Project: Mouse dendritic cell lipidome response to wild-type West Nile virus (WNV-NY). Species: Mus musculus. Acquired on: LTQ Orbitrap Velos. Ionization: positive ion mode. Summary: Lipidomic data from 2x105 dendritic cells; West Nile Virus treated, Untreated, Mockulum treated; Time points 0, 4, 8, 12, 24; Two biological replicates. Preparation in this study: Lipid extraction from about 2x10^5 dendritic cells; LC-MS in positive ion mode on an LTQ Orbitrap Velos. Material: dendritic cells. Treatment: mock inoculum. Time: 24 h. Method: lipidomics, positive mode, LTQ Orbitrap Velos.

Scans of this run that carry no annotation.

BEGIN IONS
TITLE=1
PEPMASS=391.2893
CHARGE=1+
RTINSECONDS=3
113.1533 24
148.9095 98
167.0230 20
261.1844 14
279.0451 100
306.9128 10
327.9938 7
364.2617 6
373.0891 30
374.0258 21
END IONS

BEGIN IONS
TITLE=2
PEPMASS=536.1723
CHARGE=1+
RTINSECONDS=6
149.0461 46
167.0568 19
221.0859 8
223.0658 10
239.0969 6
281.0536 46
299.0643 100
344.9796 17
359.0315 16
415.0402 48
END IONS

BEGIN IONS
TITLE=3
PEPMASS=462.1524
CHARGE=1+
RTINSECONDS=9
372.1489 8
377.0536 6
398.8263 4
403.2695 5
417.9078 15
418.9272 8
433.2003 6
436.0480 4
443.8985 21
445.0668 100
END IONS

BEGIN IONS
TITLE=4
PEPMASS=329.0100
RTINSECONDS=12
98.9850 100
100.9887 1
128.9534 1
174.9935 25
176.9906 12
245.1169 2
251.0008 2
252.9985 4
268.2639 2
END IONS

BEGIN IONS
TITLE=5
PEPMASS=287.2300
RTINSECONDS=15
176.9646 100
178.0217 6
215.0070 5
216.9678 5
227.1221 12
242.7643 12
245.2324 6
259.0899 7
269.0453 30
271.0144 7
END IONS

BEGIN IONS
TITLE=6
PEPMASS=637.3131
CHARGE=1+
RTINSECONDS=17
337.0276 5
356.1039 1
393.0894 17
396.9183 1
401.7186 1
469.1257 2
525.1843 29
546.6085 1
581.2482 100
637.3110 15
END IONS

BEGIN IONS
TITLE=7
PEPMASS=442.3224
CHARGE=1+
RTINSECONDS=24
267.1272 6
282.9197 4
285.1349 7
313.1562 4
369.2209 39
386.2471 100
397.2851 4
425.2834 90
END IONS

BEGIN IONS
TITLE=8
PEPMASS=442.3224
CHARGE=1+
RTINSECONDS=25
285.1501 6
341.1513 76
369.2208 10
379.2769 10
386.2221 100
387.3091 19
397.0205 27
407.2567 3
424.1218 11
425.2862 55
END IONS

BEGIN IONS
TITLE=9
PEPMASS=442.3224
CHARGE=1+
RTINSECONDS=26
341.1740 62
369.2569 9
379.2423 12
386.2493 100
387.2888 26
397.1516 23
412.2174 4
424.3843 13
425.3776 55
426.3319 6
END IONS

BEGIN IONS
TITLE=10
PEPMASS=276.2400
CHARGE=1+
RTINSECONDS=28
135.0016 2
149.1398 2
159.1366 3
175.1566 2
217.2073 3
220.1224 18
241.1317 27
258.2812 6
259.1764 100
260.1108 2
END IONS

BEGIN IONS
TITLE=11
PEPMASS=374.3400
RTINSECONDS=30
255.2100 18
311.2703 23
319.1171 12
329.1799 100
336.2169 12
339.0490 13
342.1741 12
356.2448 22
357.0175 39
358.0751 21
END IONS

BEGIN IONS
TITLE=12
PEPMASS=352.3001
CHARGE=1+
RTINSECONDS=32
289.0562 21
292.1854 11
294.2122 24
301.2440 10
307.1476 26
316.2279 21
317.3193 21
320.1357 15
334.2302 100
335.1097 44
END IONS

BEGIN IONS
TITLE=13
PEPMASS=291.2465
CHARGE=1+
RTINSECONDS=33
121.1102 14
151.0690 17
189.1706 14
219.1806 14
221.0812 22
231.1334 12
245.2432 29
273.1820 100
274.1204 52
275.1580 31
END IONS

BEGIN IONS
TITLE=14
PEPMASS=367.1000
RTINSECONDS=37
175.2165 6
178.0826 6
251.0917 7
308.1772 7
309.0115 100
309.7968 14
323.1337 8
340.0932 44
344.3180 7
349.3002 39
END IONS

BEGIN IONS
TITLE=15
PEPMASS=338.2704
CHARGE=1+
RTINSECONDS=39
100.0306 11
247.1773 14
263.1685 13
264.1536 14
275.1541 22
277.0458 10
293.2893 37
303.3492 64
305.9932 22
321.2404 100
END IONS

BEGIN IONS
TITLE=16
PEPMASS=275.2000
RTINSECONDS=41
105.0341 1
128.9541 1
163.1128 1
177.1289 2
179.1446 1
229.1962 2
239.1806 2
247.2081 3
257.1923 17
275.2029 100
END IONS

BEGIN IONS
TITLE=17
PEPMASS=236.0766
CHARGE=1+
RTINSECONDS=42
113.1407 27
145.9194 29
189.8832 38
210.9196 100
212.8987 76
213.8500 69
219.0491 44
END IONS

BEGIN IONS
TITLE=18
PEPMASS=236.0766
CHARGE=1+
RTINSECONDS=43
136.0877 5
137.1315 6
159.2017 10
180.1243 22
193.2212 8
195.2159 6
208.1642 5
217.1873 12
218.1431 37
219.0158 100
END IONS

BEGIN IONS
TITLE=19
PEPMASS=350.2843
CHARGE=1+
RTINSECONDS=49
194.1114 17
247.3123 17
290.2838 69
292.1574 60
305.1912 23
318.2245 31
319.2693 24
332.1519 100
333.1015 47
334.0544 20
END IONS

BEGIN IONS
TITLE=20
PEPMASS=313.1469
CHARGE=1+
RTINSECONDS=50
205.1037 62
213.2088 8
240.1017 9
241.1945 18
267.1846 10
277.3272 11
281.2181 10
289.7641 8
295.1946 100
296.2473 33
END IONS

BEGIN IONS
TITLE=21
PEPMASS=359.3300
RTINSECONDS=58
261.0327 6
273.2173 5
277.3326 8
278.2502 11
296.2242 30
300.0505 6
312.9526 5
314.3032 100
341.1918 17
342.1787 14
END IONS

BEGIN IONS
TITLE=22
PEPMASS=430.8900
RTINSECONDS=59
208.9583 14
318.8800 56
320.8843 100
341.0849 20
342.1285 14
342.9795 29
385.3067 7
412.2970 25
413.1008 83
413.9969 15
END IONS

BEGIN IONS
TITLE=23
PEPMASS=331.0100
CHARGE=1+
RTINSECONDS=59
98.9852 93
108.0455 100
151.1778 3
165.0777 3
175.0175 6
176.9907 11
199.8214 2
203.1086 3
238.0511 4
239.2750 3
END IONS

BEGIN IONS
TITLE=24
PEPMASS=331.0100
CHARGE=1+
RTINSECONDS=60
108.0435 13
175.0433 6
176.9879 20
252.9668 100
254.9895 58
285.1522 7
299.1110 7
301.3455 9
313.1684 33
322.1105 10
END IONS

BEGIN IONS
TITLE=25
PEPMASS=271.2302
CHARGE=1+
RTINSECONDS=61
119.0355 75
228.1401 68
253.1633 100
END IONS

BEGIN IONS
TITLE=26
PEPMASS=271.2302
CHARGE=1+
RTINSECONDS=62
196.9096 9
198.0449 14
200.9940 21
211.1976 14
213.2451 14
225.1519 14
240.2311 45
253.1792 100
254.2054 38
262.1021 11
END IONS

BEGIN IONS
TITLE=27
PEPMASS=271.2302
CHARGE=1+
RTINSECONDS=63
125.1022 18
153.0417 19
191.2393 20
199.1856 17
200.2039 22
217.1224 20
239.2115 46
240.2531 18
253.2384 100
254.2060 18
END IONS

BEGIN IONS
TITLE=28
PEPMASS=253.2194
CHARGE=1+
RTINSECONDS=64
141.1158 14
147.0441 4
174.9910 7
176.9088 9
193.1750 6
207.2003 24
217.1883 39
225.2327 6
235.1726 100
236.2325 8
END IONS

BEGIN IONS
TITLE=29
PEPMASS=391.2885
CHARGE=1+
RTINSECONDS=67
71.0410 19
113.0318 37
148.9209 98
166.9702 24
261.0329 35
278.0893 6
279.0761 100
279.8458 3
372.9592 6
374.0187 4
END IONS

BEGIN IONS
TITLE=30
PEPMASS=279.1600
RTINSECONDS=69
95.0866 100
109.1019 85
127.1128 48
147.1197 46
149.0243 96
151.1149 45
215.8498 43
237.9840 42
261.1867 55
262.2264 86
END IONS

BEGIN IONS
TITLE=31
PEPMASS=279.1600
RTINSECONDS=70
127.1421 16
148.9414 42
167.0680 19
204.8731 100
209.1602 12
219.1665 17
223.0223 12
261.1544 76
262.1587 38
270.1210 17
END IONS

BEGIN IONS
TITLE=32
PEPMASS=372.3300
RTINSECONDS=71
259.1730 15
260.2352 50
316.2788 15
327.1389 100
328.8646 16
334.3755 47
336.3432 21
354.3251 40
355.2489 90
356.1579 95
END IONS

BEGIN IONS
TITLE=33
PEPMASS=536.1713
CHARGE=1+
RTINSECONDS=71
149.0461 56
167.0569 26
221.0859 11
223.0657 9
239.0964 7
281.0537 40
299.0644 100
344.9792 28
359.0308 16
415.0398 18
END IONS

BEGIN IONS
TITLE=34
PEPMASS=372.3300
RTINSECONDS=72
242.1667 20
259.2313 32
260.3119 30
309.2070 27
327.0545 100
334.3146 77
354.2519 57
355.2437 45
356.1436 91
357.2475 23
END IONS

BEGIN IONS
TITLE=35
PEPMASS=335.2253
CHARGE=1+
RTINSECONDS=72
102.1256 4
128.9539 6
137.1629 3
149.0240 10
195.1178 4
224.8042 4
291.8386 4
303.1144 10
317.2616 100
END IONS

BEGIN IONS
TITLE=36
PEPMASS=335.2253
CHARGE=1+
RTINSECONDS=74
71.0184 6
133.1140 4
148.9397 29
185.2259 5
195.0841 12
205.0861 43
223.0697 34
269.2285 4
291.0197 4
317.3070 100
END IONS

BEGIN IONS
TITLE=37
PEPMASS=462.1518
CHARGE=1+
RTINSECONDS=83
125.0334 18
318.0351 17
343.2226 30
416.3327 15
418.9769 20
427.8620 17
433.1818 80
439.3700 13
444.3835 97
445.2625 100
END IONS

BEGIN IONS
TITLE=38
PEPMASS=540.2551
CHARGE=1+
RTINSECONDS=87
313.1218 2
331.1328 16
369.1868 21
377.0947 12
387.1964 39
409.1201 33
433.1575 51
439.1310 10
465.1840 86
495.1947 100
END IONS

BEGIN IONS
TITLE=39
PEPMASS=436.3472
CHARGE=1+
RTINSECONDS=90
213.0874 7
324.8976 8
380.2492 16
390.4367 14
391.3556 100
392.0967 7
418.4115 41
419.3665 13
420.2886 11
427.3342 12
END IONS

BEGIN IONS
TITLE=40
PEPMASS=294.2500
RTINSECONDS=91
135.1169 1
147.1181 1
170.1192 1
231.2140 1
241.1967 2
249.2234 8
259.2076 6
276.2347 2
277.2187 100
END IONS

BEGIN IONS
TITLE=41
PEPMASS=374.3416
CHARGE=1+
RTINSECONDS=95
187.1919 11
259.1837 7
309.2366 11
311.2390 37
317.0785 10
319.1389 11
329.1989 100
356.1810 36
357.2377 28
358.0876 10
END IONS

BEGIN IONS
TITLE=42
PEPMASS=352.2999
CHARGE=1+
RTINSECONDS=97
250.1864 15
278.2786 16
282.2362 20
292.2894 17
294.2358 100
307.2830 30
310.9184 25
334.2493 83
335.2543 28
343.8614 16
END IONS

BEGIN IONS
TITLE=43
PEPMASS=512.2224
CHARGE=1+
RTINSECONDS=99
381.9421 14
407.8606 25
449.2228 38
468.0941 20
468.9899 17
474.9818 44
476.5319 20
494.3761 100
495.3721 86
503.4428 67
END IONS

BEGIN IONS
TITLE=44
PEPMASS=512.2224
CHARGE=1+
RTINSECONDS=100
205.0780 16
281.1114 21
296.2299 15
318.2925 24
322.0122 15
428.0103 37
431.1628 17
493.9580 56
495.3366 100
496.4670 25
END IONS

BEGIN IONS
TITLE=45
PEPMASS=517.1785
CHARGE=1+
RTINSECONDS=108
202.1120 1
388.9626 1
409.1783 51
410.1819 7
455.1393 47
456.1427 7
486.3162 1
487.1669 8
493.2680 1
517.1771 100
END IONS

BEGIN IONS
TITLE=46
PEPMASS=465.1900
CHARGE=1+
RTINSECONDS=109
117.0100 9
213.0538 15
259.0160 14
321.0331 6
331.1337 100
369.1872 17
377.0947 38
387.1967 65
409.1201 7
433.1576 91
END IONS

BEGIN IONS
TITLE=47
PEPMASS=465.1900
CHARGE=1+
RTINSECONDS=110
258.0464 4
258.9313 14
369.2384 5
377.1526 4
387.2331 64
409.0797 33
433.1217 100
433.7581 9
436.2398 4
447.2630 5
END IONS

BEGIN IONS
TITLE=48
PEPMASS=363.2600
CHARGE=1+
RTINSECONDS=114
149.0391 32
247.0894 100
265.1301 56
276.2655 34
305.1768 28
316.2874 23
317.1302 23
318.3889 24
345.1479 41
346.0436 21
END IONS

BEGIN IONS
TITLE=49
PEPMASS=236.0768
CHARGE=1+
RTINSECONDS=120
137.0284 8
139.0631 5
139.8943 4
162.1351 6
176.9440 3
179.2142 5
195.0784 9
217.1469 3
218.1946 38
219.0731 100
END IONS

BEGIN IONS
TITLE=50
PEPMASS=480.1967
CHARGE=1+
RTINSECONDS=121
181.0270 12
283.1116 9
313.1222 16
369.1855 61
395.1066 18
407.1056 22
424.1320 50
451.1680 44
463.1686 87
480.1949 100
END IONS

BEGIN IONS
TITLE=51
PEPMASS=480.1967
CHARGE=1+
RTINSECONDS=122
369.3749 4
424.1398 41
425.1643 4
433.3329 5
451.2886 29
462.0576 8
463.2341 100
464.0966 6
470.8484 3
474.3308 3
END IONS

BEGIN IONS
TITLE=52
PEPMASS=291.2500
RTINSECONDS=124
151.0759 12
155.1871 13
203.2233 17
205.1975 31
231.2695 11
245.1146 18
256.1930 20
273.1920 100
274.1258 46
275.3054 14
END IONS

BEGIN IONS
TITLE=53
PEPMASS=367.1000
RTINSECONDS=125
117.1198 6
175.1121 11
233.2419 9
279.1336 6
306.9427 7
308.9977 100
335.2878 8
340.1143 51
349.1909 19
350.2399 11
END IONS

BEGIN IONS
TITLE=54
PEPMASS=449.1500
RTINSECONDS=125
109.0763 14
110.0607 9
147.1531 7
167.0961 7
190.9928 7
204.8440 7
247.1564 7
337.0246 20
393.0895 100
449.1512 23
END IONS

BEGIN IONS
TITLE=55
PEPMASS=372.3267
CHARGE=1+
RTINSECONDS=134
129.0303 20
295.3018 17
296.3637 12
327.2158 57
329.3434 14
340.9473 14
354.1746 32
355.3446 60
356.1844 100
362.9270 10
END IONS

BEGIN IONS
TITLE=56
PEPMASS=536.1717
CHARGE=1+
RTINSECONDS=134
149.0461 51
167.0569 25
221.0857 10
223.0659 9
239.0963 7
281.0535 48
299.0643 100
344.9798 20
359.0321 16
415.0401 51
END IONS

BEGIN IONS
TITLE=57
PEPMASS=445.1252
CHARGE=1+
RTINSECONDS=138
341.1618 5
364.0708 2
387.1990 2
399.2650 3
402.1074 2
426.2909 2
427.1524 13
428.3506 10
429.2177 100
436.3750 3
END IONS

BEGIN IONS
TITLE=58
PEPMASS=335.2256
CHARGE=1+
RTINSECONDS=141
113.0827 24
127.1700 10
149.0329 24
194.1648 16
205.0868 41
223.1217 32
235.0360 10
236.1638 10
277.0535 15
317.2145 100
END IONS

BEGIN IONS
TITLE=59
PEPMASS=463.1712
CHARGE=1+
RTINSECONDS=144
147.1177 7
245.0000 2
275.0106 45
279.9277 1
305.0545 1
321.0294 1
351.0429 18
377.0948 4
407.1057 100
463.1681 95
END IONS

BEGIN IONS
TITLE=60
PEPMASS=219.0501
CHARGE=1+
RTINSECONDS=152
140.9964 100
141.9616 9
161.2013 3
163.1950 5
201.1510 22
216.0899 3
END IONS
